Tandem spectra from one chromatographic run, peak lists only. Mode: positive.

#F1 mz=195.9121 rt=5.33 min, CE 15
108.0532 37
112.9784 22
115.0554 35
138.0672 46
138.9556 100
155.0842 49
157.0199 31
165.0703 37
182.0582 70
185.0559 22

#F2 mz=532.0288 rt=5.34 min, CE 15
143.0885 72
230.0291 42
265.9522 74
280.2144 46
297.0936 35
312.0930 42
331.0116 58
356.0004 40
416.0143 100
417.0360 43

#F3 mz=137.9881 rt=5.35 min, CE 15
100.9580 100

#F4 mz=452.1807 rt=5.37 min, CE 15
115.0541 14
133.0654 11
147.0457 8
161.0613 10
171.0467 10
189.0542 50
190.0587 74
274.1433 30
275.1467 100
276.1560 18

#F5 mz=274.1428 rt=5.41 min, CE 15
129.0736 45
133.9132 100
150.0925 48
151.9228 77
167.9177 88
168.0781 58
177.8999 53
195.9172 41
201.0905 63
210.9862 65

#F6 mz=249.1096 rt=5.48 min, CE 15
132.9047 25
134.8970 11
144.9623 9
149.9066 100
150.9129 20
164.9386 10
178.0776 9
181.0641 9
193.1213 28
210.8992 23

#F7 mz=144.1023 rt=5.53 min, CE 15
115.0543 100
128.0638 34
130.0794 62
131.0491 20
144.1045 65

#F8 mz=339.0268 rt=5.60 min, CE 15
129.0701 4
171.8550 4
172.0820 100
172.1364 4
217.1589 4
226.9797 8
259.0711 75
260.0727 14
260.0800 5
323.1591 4

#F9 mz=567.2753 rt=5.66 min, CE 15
179.1104 3
313.1847 3
373.2393 3
391.2436 100
392.2485 30
445.2141 2
446.1079 4
567.2766 27

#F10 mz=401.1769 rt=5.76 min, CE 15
107.0892 79
122.9482 97
195.8858 79
222.0486 72
236.8322 100
256.0585 79
296.0969 74
309.1349 85
319.0777 77
361.1986 82

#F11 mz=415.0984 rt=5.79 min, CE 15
119.0089 26
119.0125 29
148.1149 31
171.0771 21
204.0830 22
239.1236 47
329.8470 23
397.0792 26
397.0886 100
398.0915 34

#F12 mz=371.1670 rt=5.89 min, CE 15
128.0633 7
140.1332 2
155.0501 2
156.0594 2
171.0810 100
219.0782 3
223.0855 2
363.8792 2
371.1696 2

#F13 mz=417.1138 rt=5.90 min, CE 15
110.0597 52
163.1136 99
171.0809 100
211.0879 56
242.0811 76
243.1012 66
302.9499 71
339.1217 54
399.0969 57
399.1077 62

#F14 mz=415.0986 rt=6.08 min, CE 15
143.0882 5
145.1031 4
171.0805 41
172.0834 8
199.0238 4
232.2053 5
239.0669 100
240.0716 8
397.0841 4
415.0988 85

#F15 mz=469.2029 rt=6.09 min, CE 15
128.0638 6
165.0898 16
171.0817 19
185.0601 25
203.1432 7
211.0462 7
229.0952 7
293.1718 100
294.1743 27
296.1253 20

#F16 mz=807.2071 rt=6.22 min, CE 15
335.0886 4
397.0877 13
398.0946 5
415.0985 100
416.1012 21
417.1111 14

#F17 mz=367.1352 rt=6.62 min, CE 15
137.0592 64
145.1008 51
171.0824 52
185.9952 35
203.0686 61
203.0748 54
232.9883 35
280.1854 39
288.1511 40
289.0192 100

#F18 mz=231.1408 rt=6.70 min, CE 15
107.0885 72
108.9523 100
129.0711 61
131.0494 63
133.8368 69
145.1025 54
171.0855 91
173.1309 96
191.0845 81
195.1136 61

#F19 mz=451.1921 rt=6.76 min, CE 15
129.0722 11
178.9892 11
229.1126 11
257.1523 70
275.1617 100
276.1657 16
277.1744 13
279.1503 15
306.3409 10
451.1976 18

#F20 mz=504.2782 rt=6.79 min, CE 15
195.1363 13
227.0692 14
320.1336 16
329.1714 100
329.2110 41
330.2134 22
380.1487 12
382.1148 14
504.2732 82
504.2843 71

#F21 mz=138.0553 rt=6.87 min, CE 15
100.9556 91
115.0528 100

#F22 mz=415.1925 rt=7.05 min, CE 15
105.0698 100
119.0845 59
121.1005 63
131.0851 76
145.1031 95
147.1166 72
157.1015 87
159.1163 94
239.0999 75
321.2596 84

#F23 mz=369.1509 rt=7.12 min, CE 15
145.0981 81
149.0312 55
163.1114 100
172.0922 57
192.1747 53
209.1174 59
220.0948 64
259.1029 65
353.1670 57
355.2575 55

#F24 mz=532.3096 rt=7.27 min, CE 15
159.9056 87
220.2166 16
314.0618 18
341.0853 15
359.2198 64
359.2351 21
360.2191 19
470.2516 20
493.9513 18
532.3096 100

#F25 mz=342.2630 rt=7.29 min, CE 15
103.0395 63
141.0707 47
144.1012 46
148.8676 49
184.0786 46
283.1910 74
303.2079 100
325.0567 83
327.1475 48
342.2607 88

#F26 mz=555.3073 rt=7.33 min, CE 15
130.0839 40
131.0854 41
185.9999 44
271.2260 51
309.1757 46
362.2087 37
379.2800 41
383.2078 46
383.2236 51
555.3099 100

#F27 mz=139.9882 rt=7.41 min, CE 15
100.9586 100

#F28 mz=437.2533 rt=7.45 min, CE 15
124.0075 85
221.0006 69
234.7719 69
242.1683 71
243.2076 85
245.1457 79
249.0443 75
271.1721 67
334.2355 100
361.8885 81

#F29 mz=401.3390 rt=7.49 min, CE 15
159.1150 70
188.1534 88
199.0737 62
206.0787 56
229.0929 100
237.1459 58
272.0441 64
290.0793 84
328.1005 60
354.8224 84

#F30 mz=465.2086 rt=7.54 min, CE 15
100.9666 48
193.1577 50
226.9742 50
234.1474 43
286.7092 48
289.1814 100
289.2191 43
290.1789 97
300.1521 59
335.2227 52

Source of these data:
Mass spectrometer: Waters SYNAPT G2-S
